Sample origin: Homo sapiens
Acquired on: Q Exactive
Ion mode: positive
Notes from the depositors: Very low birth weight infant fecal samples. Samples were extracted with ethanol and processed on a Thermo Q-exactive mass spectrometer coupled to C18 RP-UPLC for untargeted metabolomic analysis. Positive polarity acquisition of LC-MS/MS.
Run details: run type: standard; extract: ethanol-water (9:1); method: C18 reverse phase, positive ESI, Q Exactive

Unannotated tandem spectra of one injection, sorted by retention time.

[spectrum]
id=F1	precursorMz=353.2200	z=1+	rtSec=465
#MZ	intensity
83.061	4.7
90.977	3.5
124.087	18.4
148.087	18.6
189.114	2.4
230.140	100.0
231.124	4.0
231.143	12.9

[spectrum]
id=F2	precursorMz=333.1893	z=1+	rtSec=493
#MZ	intensity
61.067	1.9
149.060	14.2
333.189	100.0

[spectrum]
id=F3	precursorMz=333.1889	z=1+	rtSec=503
#MZ	intensity
51.926	1.9
95.974	2.5
101.060	4.3
149.060	15.7
320.980	3.1
333.189	100.0

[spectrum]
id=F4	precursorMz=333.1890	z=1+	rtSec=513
#MZ	intensity
54.085	1.8
55.035	2.1
60.061	2.2
62.899	2.1
108.035	2.2
149.060	14.1
150.064	2.9
320.930	2.5
333.188	100.0

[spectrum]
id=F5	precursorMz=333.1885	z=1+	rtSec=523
#MZ	intensity
101.060	2.0
149.060	15.6
333.188	100.0

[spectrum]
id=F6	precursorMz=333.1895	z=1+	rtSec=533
#MZ	intensity
68.885	1.8
71.971	1.9
75.044	1.7
101.060	4.2
149.060	12.4
162.036	2.0
290.334	2.3
333.189	100.0
